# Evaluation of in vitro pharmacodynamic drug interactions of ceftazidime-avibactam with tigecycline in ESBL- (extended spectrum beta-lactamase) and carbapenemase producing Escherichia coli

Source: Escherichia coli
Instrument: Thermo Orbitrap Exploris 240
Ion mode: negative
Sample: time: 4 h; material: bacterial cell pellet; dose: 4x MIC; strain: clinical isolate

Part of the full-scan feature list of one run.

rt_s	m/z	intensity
856	353.2369	1.7e5
856	180.1218	1.7e5
856	539.3886	1.5e5
857	61.0182	2.1e6
857	277.1017	9.2e4
858	133.0144	1.7e6
858	742.0682	4.2e5
858	261.1279	4.1e5
858	575.3651	8.5e4
859	61.0182	2.0e6
860	155.0020	6.9e5
861	73.0296	4.3e5
861	237.0834	1.3e5
861	264.1024	1.0e5
862	60.0195	9.3e4
863	65.0146	2.4e5
866	146.9662	8.5e5
868	89.0245	3.6e5
869	444.0566	1.0e5
871	61.0182	2.0e6
871	133.0145	1.4e6
871	83.0252	4.7e5
872	156.9911	3.6e5
872	136.8919	9.3e4
874	155.0020	7.0e5
874	65.0146	1.9e5
874	145.0984	1.6e5
874	305.0691	1.3e5
876	133.0144	2.1e6
876	166.9753	2.7e5
876	78.9591	2.1e5
876	106.0412	1.9e5
877	442.0177	6.4e5
877	83.0252	4.9e5
877	155.0020	6.6e5
877	482.9618	2.0e5
879	246.0621	3.2e5
879	228.0516	1.6e5
880	146.9662	1.1e6
880	172.9581	9.2e5
880	233.1217	3.1e5
880	232.9249	2.4e5
880	150.1152	2.4e5
880	154.9476	2.1e5
880	230.0760	1.5e5
880	131.0352	1.3e5
880	249.0956	1.0e5
880	61.0182	2.0e6
880	227.1016	4.5e5
880	319.0638	3.3e5
880	325.0840	2.3e5
880	160.0826	1.3e5
880	115.0039	1.1e5
880	319.2062	1.0e5
881	196.9945	3.9e5
881	243.0755	1.1e5
882	203.0571	1.3e5
882	236.0962	1.2e5
882	173.9577	1.0e5
883	83.0252	4.4e5
883	209.0772	8.9e4
885	155.0019	7.4e5
886	61.0182	1.9e6
886	83.0252	4.6e5
886	65.0146	2.3e5
887	314.9307	8.9e4
887	141.0171	2.1e6
888	61.0182	1.9e6
888	61.0182	1.9e6
890	579.0272	6.3e5
890	402.9956	2.0e5
890	73.0296	4.7e5
890	289.0101	1.4e5
890	601.0092	1.2e5
891	65.0146	2.0e5
892	61.0182	1.9e6
892	155.0020	7.4e5
893	141.0171	2.1e6
893	61.0182	1.9e6
895	61.0182	2.0e6
896	61.0182	2.0e6
896	65.0146	2.1e5
897	278.0008	2.3e5
898	141.0171	2.2e6
898	83.0252	4.9e5
898	288.9092	9.7e4
898	106.0412	2.6e5
898	355.9786	9.5e4
899	250.9818	3.6e5
899	272.8834	2.9e5
900	73.0296	4.9e5
900	313.9312	2.5e5
900	66.1855	2.5e5
900	286.9122	2.5e5
900	252.9788	1.4e5
900	155.0020	7.7e5
900	66.2413	1.1e5
902	133.0144	1.7e6
902	83.0252	4.8e5
902	210.9319	3.0e5
